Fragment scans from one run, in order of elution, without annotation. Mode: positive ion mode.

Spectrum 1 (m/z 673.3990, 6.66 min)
m/e	177.0896	184.0748	207.0996	253.1374	283.1525	283.1927	284.1545	285.1552	329.1919	330.1924	359.2036	360.2100	419.3323	533.3782	584.3615	621.3978	657.4373	658.4597
int	2	2	24	2	100	1	15	2	2	1	33	7	1	2	1	1	2	2

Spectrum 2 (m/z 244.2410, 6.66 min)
m/e	57.0707	62.0602	79.0234	83.0820	95.0879	95.0970	96.0888	107.0878	109.1016	120.9544	124.0910	136.9306	145.0674	145.1059	155.0889	157.1137	161.1287	161.9776	163.0085	163.0751	164.0171	164.9031	164.9274	165.1637	165.9098	169.0898	171.1013	183.1784	184.1740	189.0549	201.0888	217.1024	226.2157	227.1745	227.2003	228.2033
int	9	68	6	9	32	4	10	6	21	5	24	11	4	4	6	7	5	15	5	5	5	6	12	5	10	5	6	13	5	6	10	5	20	4	100	6

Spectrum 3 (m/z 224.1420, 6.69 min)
m/e	58.0657	59.0679	60.0806	79.0538	81.0688	93.0707	94.0755	97.0640	97.1002	100.1127	101.9517	109.0668	119.0487	121.0651	122.0679	137.9663	138.9722	142.9377	143.1196	143.9471	157.0918	163.0502	165.0552	166.0583	167.0651	167.1443	181.1542	182.9607	182.9709	205.8616	207.0391
int	4	2	5	7	2	31	2	1	1	9	5	2	5	22	3	4	2	1	1	2	1	1	100	11	2	1	1	1	1	2	1

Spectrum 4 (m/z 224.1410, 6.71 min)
m/e	58.0658	60.0814	79.0562	91.0536	93.0709	94.0734	100.1128	101.9511	119.0490	121.0280	121.0650	122.0685	123.0770	136.0483	137.9625	138.9723	141.9333	143.1169	149.1349	165.0552	166.0607	167.0680	182.9625	207.0339	209.1148
int	5	2	10	3	29	2	2	5	5	1	31	2	2	2	3	3	1	2	2	100	10	1	4	1	2

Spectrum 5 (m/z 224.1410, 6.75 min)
m/e	58.0666	60.0786	67.0549	79.0571	80.0585	81.0674	91.0537	93.0703	94.0746	95.0859	96.9396	99.9688	100.1120	101.9510	101.9641	102.9266	119.0511	121.0659	121.1027	122.0679	137.9673	138.9695	138.9798	141.9382	141.9506	143.1193	143.9560	165.0557	165.0947	166.0595	167.0609	182.9624	209.1700
int	2	2	2	4	2	2	3	38	2	2	2	2	5	9	2	3	3	40	2	3	5	2	2	5	2	1	1	100	2	11	2	5	2

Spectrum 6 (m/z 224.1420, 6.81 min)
m/e	60.0806	77.0410	79.0546	83.0873	91.0554	93.0709	94.0771	99.9701	100.1124	101.9508	102.9236	102.9331	107.0861	109.1026	119.0496	121.0654	122.0676	137.9660	138.9722	141.9296	141.9395	143.1185	165.0560	166.0570
int	3	1	9	1	3	25	3	2	6	6	3	2	2	1	5	25	3	4	2	1	3	1	100	10

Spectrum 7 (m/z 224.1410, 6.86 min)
m/e	58.0651	60.0807	79.0548	81.0699	83.0847	93.0706	94.0730	95.0851	97.9471	99.9694	100.1142	101.9511	102.9272	109.1086	119.0513	120.0526	121.0651	122.0716	123.1195	135.1175	137.9669	141.9366	153.0931	165.0553	166.0598	167.0621	182.9629	209.1937
int	3	5	6	1	1	37	2	2	2	2	4	7	3	1	5	2	27	1	1	1	3	2	2	100	9	1	4	2

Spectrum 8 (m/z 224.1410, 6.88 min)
m/e	58.0634	60.0802	77.0351	79.0562	81.0717	91.0547	93.0692	94.0744	99.9689	100.1127	101.9511	102.9325	119.0523	121.0650	122.0704	131.0902	137.9655	143.1217	143.9490	143.9643	145.1357	147.0473	165.0552	166.0589	167.0575	182.9605	183.0822	219.2060
int	2	4	1	5	3	3	25	4	3	3	4	2	4	33	3	1	3	2	1	1	1	2	100	11	2	2	1	2

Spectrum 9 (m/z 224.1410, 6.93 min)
m/e	58.0640	60.0809	79.0487	79.0548	81.0696	91.0542	93.0706	95.0854	97.9688	98.9551	99.9702	100.1137	101.9492	109.1070	119.0488	120.0536	121.0653	122.0679	125.0993	137.9614	138.9731	141.9362	165.0553	166.0591	166.0717	182.9624	207.0339	207.0478	208.0351
int	5	5	2	9	3	2	39	1	2	1	4	6	4	2	5	2	27	4	2	5	3	2	100	15	2	4	2	2	2

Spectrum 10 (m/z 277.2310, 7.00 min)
m/e	67.0550	69.0692	79.0549	81.0702	91.0546	93.0709	95.0864	97.1003	105.0706	107.0861	108.0902	109.1021	119.0854	121.1020	122.1045	123.1171	131.0870	133.1025	135.1179	136.1213	145.1010	147.1165	149.1342	150.1374	161.1331	163.1489	175.1488	177.9195	195.1394	195.9315	197.9258	201.0437	221.1556	235.1703	241.1960	259.2058
int	7	6	20	20	5	43	21	6	10	48	6	14	12	73	7	6	8	19	100	13	6	13	43	7	9	12	7	5	5	26	10	6	8	12	7	12

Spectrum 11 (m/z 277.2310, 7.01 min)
m/e	67.0548	69.0708	79.0548	81.0698	93.0706	95.0862	97.1025	99.0448	105.0717	107.0860	108.0890	109.1024	119.0859	121.1021	122.1054	123.1175	131.0862	133.1019	135.1174	136.1217	147.1172	149.1331	159.1184	161.1332	163.1493	177.9217	181.1207	185.1324	195.1380	195.9315	197.9272	207.1409	221.1536	235.1707	241.1969	259.2045
int	9	6	18	27	65	30	6	6	9	63	6	15	15	90	11	8	5	20	100	9	19	51	7	11	19	10	6	7	6	39	16	9	7	14	6	12

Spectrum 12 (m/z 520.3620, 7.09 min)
m/e	86.0977	104.1079	105.1114	184.0743	184.1129	185.0775	258.1106	337.2747	502.3300	503.3326	504.3380
int	2	63	4	100	2	6	3	2	26	9	1

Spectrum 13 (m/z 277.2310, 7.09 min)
m/e	67.0549	69.0708	79.0552	81.0696	83.0866	91.0537	93.0706	95.0868	107.0864	108.0876	109.1025	119.0859	121.1024	133.1023	135.1175	136.1224	145.1032	147.1198	149.0985	149.1331	150.1371	154.9014	159.1196	161.1339	163.1494	175.1504	177.1301	177.9200	181.1234	195.9314	197.9274	201.0501	221.1533	235.1693	241.1982	259.2067
int	8	8	23	20	10	12	57	28	52	10	23	19	66	24	100	10	7	22	7	61	7	8	7	16	18	9	7	12	7	64	18	9	14	13	6	12

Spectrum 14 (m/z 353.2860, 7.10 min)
m/e	79.0538	81.0709	95.0868	96.0870	97.1033	107.0868	109.1014	121.1007	123.1175	131.0882	135.1194	136.1185	137.1348	145.1006	147.1151	147.1236	149.1390	159.1193	161.1351	163.1496	173.1340	175.1311	177.1666	187.1480	233.2231	243.2100	244.2200	261.2226	262.2246	279.2369	293.2213	296.2927	313.1541	315.1666	335.2628	337.2791
int	6	24	18	6	6	16	10	10	6	6	17	10	13	7	6	5	13	13	5	10	6	6	9	7	6	32	8	100	24	7	5	18	5	6	21	5

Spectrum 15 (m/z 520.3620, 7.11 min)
m/e	86.0978	104.1076	105.1115	184.0744	185.0777	258.1104	337.2589	337.2775	502.3306	503.3351	504.3419
int	2	61	4	100	7	3	1	2	27	9	1

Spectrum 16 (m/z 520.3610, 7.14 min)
m/e	86.0969	104.1074	105.1116	149.1326	153.1281	180.2225	183.8441	184.0741	184.1078	185.0766	258.1127	323.7508	335.2630	337.2659	337.2876	338.2730	343.1288	363.2432	383.1692	383.1845	423.2660	443.2502	501.3662	502.3303	503.3311
int	3	61	3	1	1	2	1	100	2	8	2	1	2	3	2	1	1	2	2	1	1	1	1	26	9

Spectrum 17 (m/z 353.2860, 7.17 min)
m/e	67.0542	81.0700	93.0701	95.0861	105.0702	107.0866	109.1025	119.0862	121.1024	123.1179	131.0871	133.1020	135.1181	137.1332	145.1028	147.1178	149.1333	151.1499	159.1176	161.1334	163.1496	164.1512	173.1338	175.1487	177.1644	187.1489	201.1633	233.2266	243.2114	244.2149	261.2222	262.2253	263.2334	279.2345	335.2574	336.2597
int	3	8	4	9	2	5	9	3	9	9	5	5	11	4	6	4	10	2	7	6	8	2	9	2	3	6	2	4	18	5	100	20	3	3	6	2

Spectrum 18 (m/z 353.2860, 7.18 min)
m/e	67.0544	81.0705	93.0710	95.0864	105.0703	107.0860	109.1015	119.0863	121.1017	123.1177	131.0868	133.1020	135.1178	137.1337	145.1011	147.1174	149.1336	150.1362	159.1179	161.1333	163.1491	173.1331	175.1482	177.1644	187.1488	201.1653	233.2261	243.2113	244.2151	261.2218	261.2682	262.2254	263.2301	279.2318	335.2593	336.2636
int	2	9	4	9	2	6	9	3	11	9	5	4	13	5	4	6	12	2	6	6	9	12	3	4	7	2	5	22	5	100	2	21	4	4	8	2

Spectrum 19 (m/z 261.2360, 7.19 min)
m/e	67.0547	79.0560	81.0706	83.0860	93.0704	95.0863	105.0702	107.0865	108.0911	109.1020	117.0703	119.0863	121.1018	122.1053	123.1174	131.0862	133.1015	135.1178	136.1207	136.9315	145.1020	147.1171	149.1334	150.1384	159.1179	161.1329	163.1486	164.1533	173.1335	175.1468	177.1641	187.1485	201.1637	219.1744	243.2113	244.2142
int	11	12	34	8	39	30	8	51	6	18	6	18	74	7	8	14	20	76	10	9	24	29	70	10	24	28	45	8	27	12	12	20	8	7	100	20

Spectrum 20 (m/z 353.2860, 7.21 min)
m/e	67.0545	81.0705	93.0706	95.0864	105.0704	107.0860	109.1017	119.0864	121.1019	123.1176	131.0860	133.1022	135.1177	137.1331	145.1015	147.1176	149.1333	150.1375	159.1178	161.1338	163.1494	173.1334	175.1481	177.1640	187.1487	201.1648	233.2269	243.2111	244.2144	261.2216	261.2680	262.2250	263.2309	279.2318	335.2586	336.2610
int	3	9	4	10	2	6	9	3	10	9	4	5	12	5	6	6	11	2	8	6	9	10	2	4	7	2	4	21	5	100	3	21	3	4	7	2

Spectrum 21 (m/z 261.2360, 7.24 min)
m/e	67.0521	69.0720	79.0545	93.0655	93.0736	95.0853	105.0712	107.0873	109.1032	118.9199	119.0853	121.1037	123.0973	131.0833	135.1184	136.1225	136.9316	138.9311	140.9256	145.1050	147.1196	149.1331	150.1346	159.1174	161.1352	163.1486	173.1293	177.9583	179.1451	187.1455	201.1634	219.1708	220.1785	233.1161	243.2112	244.2134
int	9	5	7	5	8	11	5	12	4	19	11	25	4	4	24	4	100	11	9	5	9	25	5	10	8	19	10	12	6	4	6	10	4	4	50	12

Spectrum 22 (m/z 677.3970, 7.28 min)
m/e	677.3710	677.4487
int	100	1

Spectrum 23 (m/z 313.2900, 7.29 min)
m/e	57.0351	57.0713	67.0543	69.0734	71.0852	81.0698	83.0862	85.1011	89.0594	95.0865	96.0906	97.1004	98.1153	103.0750	109.1018	110.1054	111.1188	123.1202	124.1215	136.9315	137.1362	187.1118	188.1122	195.0947	216.8958	221.2275	234.8689	234.9085	239.2379	239.2567	252.9208	257.2467	258.2549	268.2656	269.1912	273.1686
int	5	18	5	6	25	19	17	38	6	55	4	9	5	5	32	5	11	12	6	94	5	22	11	7	33	4	9	100	15	5	9	30	14	8	4	5

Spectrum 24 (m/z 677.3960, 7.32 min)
m/e	81.0665	137.0667	140.0414	147.0410	157.0905	163.0751	175.1078	176.1061	179.0706	184.0738	186.1222	235.1673	236.1749	245.1461	259.2115	273.1861	309.1955	335.2589	337.2675	345.2081	380.1280	501.3522	507.2759	519.3339	519.3712	519.3955	537.4436	537.6042	563.7698	606.6782	658.4189	659.3668	659.4152	661.4176	661.4592	662.4094
int	19	20	19	26	26	26	28	22	28	61	30	84	24	30	19	29	20	60	33	26	21	24	26	27	31	36	19	21	28	20	30	30	20	100	19	52

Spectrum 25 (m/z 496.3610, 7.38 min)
m/e	86.0975	104.1078	105.1100	184.0743	185.0775	233.1529	258.1101	313.2743	419.2522	478.3290	479.3345	480.3286	481.3320
int	2	64	3	100	6	4	4	3	2	27	8	1	1

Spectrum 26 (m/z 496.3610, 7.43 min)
m/e	86.0974	104.1077	105.1118	184.0743	185.0773	258.1115	313.2732	314.2749	478.3293	479.3292	480.3297
int	3	63	3	100	5	4	3	1	31	7	1

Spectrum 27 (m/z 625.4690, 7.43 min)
m/e	109.1019	125.0968	133.1031	147.1180	184.0752	234.9106	241.1928	243.1572	257.1970	273.1841	275.2066	332.8851	333.2425	335.2541	337.2805	349.2337	349.2517	365.2854	395.2920	447.3012	461.3414	515.3914	516.3971	533.3978	534.3995	535.3731	551.4085	553.3859	554.4051	555.4033	589.4178	590.4282	606.4242	607.4367	608.4384	609.4379
int	4	3	5	4	3	5	4	4	4	10	9	8	7	5	3	5	4	3	4	6	7	9	5	15	7	5	12	17	7	5	6	4	3	100	48	22

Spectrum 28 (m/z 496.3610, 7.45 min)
m/e	59.9015	86.0964	104.1079	105.1090	184.0738	185.0759	186.0781	189.0939	258.1104	313.2749	357.1434	400.4711	472.6816	478.3286	479.3344	480.3328
int	1	5	61	5	100	7	1	1	4	4	1	1	1	26	8	1

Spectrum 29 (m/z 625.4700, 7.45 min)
m/e	109.1027	121.1027	147.1187	184.0751	227.1258	229.1513	243.1583	273.1901	275.1924	275.2076	332.8862	333.2387	349.2509	365.2845	383.2916	439.3167	497.3742	515.3674	515.3923	516.3858	517.4033	527.3721	533.3995	534.3992	551.4098	552.4160	553.3883	554.3939	567.3967	569.4209	585.3690	589.4260	606.4252	607.4344	608.4386	609.4421
int	5	4	3	5	6	6	9	3	4	6	10	4	4	7	4	11	3	7	12	4	3	6	16	9	6	3	26	10	4	5	4	7	5	100	50	16

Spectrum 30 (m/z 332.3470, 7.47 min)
m/e	81.0722	91.0554	121.1036	234.8703	240.2694	241.2689	250.8762	252.8810
int	5	52	5	14	100	22	7	65

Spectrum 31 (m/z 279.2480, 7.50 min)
m/e	67.0540	81.0704	83.0862	95.0860	96.0894	99.0445	105.0712	107.0859	109.1021	121.1012	123.1182	127.0743	131.0864	133.1030	135.1171	137.1334	147.1170	149.1345	151.1490	153.0892	159.1171	161.1325	163.1494	167.1068	173.1332	177.1298	181.1238	187.1506	191.1409	195.1380	197.9267	201.0476	209.1553	223.1715	243.2133	261.2220
int	40	94	15	100	7	13	6	13	45	12	46	6	10	9	15	51	8	15	17	7	9	8	9	8	17	9	8	9	11	9	27	14	12	8	8	15

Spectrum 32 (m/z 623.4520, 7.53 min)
m/e	89.0598	135.1178	157.1007	171.1016	227.1302	273.1859	291.1959	309.2234	313.2281	332.8829	335.2593	347.2181	349.2334	365.2442	377.2800	379.2998	457.3391	475.3605	476.3554	495.2909	495.3494	513.3734	514.3703	531.3854	532.3806	549.3894	550.3925	551.3707	551.4004	552.3743	587.4077	605.4202	606.4235	607.4338	608.4415	609.4456
int	4	4	4	5	9	19	6	4	4	5	7	7	6	5	6	6	4	7	4	5	5	6	7	22	11	13	10	6	6	4	4	100	52	37	8	8

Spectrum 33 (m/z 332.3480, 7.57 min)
m/e	81.0712	91.0544	95.0861	121.1022	161.1339	206.1262	234.8718	240.2695	241.2667	241.2832	249.8814	250.8755	252.8802	261.2203
int	9	41	10	7	5	4	18	100	6	9	5	6	88	4

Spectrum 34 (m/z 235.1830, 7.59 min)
m/e	57.0704	136.8923	136.9295	138.0676	152.9018	154.9038	156.9010	174.9036	177.0562	177.9175	177.9275	179.1074	179.9093	180.1080	181.1117	195.0891	195.9323	197.9272	219.1386	220.0916
int	7	5	5	8	5	15	5	3	4	14	4	100	5	17	3	15	48	11	5	4

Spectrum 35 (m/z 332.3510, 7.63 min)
m/e	81.0699	89.0608	91.0545	92.0603	93.0708	94.0704	95.0865	105.0694	107.0848	109.1039	121.0994	133.0871	133.1013	135.1175	147.1175	163.1484	195.1259	234.8696	240.2687	241.2635	241.2756	249.8842	252.8812	254.8789	261.2185	262.2192
int	14	10	29	9	7	4	10	5	5	9	5	9	10	8	6	4	8	15	73	5	5	4	100	4	3	4

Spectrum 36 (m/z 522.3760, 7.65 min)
m/e	86.0961	104.1076	105.1110	184.0739	185.0777	258.1103	339.2867	340.2917	445.2725	504.3448	505.3495	506.3499
int	1	65	3	100	5	3	3	1	1	29	8	2

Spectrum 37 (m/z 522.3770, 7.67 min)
m/e	86.0966	104.1074	105.1110	184.0741	185.0773	258.1105	339.2912	504.3442	505.3475	506.3448
int	2	59	3	100	6	3	4	30	10	2

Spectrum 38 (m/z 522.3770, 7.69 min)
m/e	86.0952	104.1079	105.1101	184.0736	184.1590	185.0789	258.1109	339.2922	340.2908	365.1388	445.2863	503.1818	504.3487	505.3510
int	2	57	5	100	1	4	4	3	1	1	3	1	29	5

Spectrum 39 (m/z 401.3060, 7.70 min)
m/e	83.0861	99.0271	135.0884	138.9976	164.9049	165.0959	170.0778	184.0728	201.1648	239.2375	241.1049	267.0680	271.1465	283.2526	283.2683	311.6759	315.1982	317.1985	328.0200	345.2723	359.1545	364.2600	382.4001	384.2339	384.2850	387.2029
int	21	12	13	10	11	20	11	100	17	45	14	11	13	24	87	11	23	11	25	19	16	11	18	14	11	11

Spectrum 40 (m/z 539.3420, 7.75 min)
m/e	83.0490	121.0999	125.0949	135.1172	161.1344	163.1138	185.1360	189.1021	197.1335	245.1907	259.0829	261.2257	265.1434	277.1198	279.1779	293.2061	315.2375	335.1555	373.2643	379.1585	386.1255	386.2422	389.2408	395.1986	397.2852	447.3140	447.3357	448.3244	451.3674	460.0704	465.3420	465.7155	503.0451	507.3283	520.3790	521.3749
int	39	40	36	81	41	35	38	41	48	32	60	57	74	51	32	33	74	48	37	45	35	32	34	68	40	70	100	49	42	43	68	36	37	49	42	54

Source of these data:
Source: Camellia sinensis
This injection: material: green tea
Title: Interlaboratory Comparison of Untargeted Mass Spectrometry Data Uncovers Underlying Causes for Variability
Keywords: natural products, green tea, comparison
Repository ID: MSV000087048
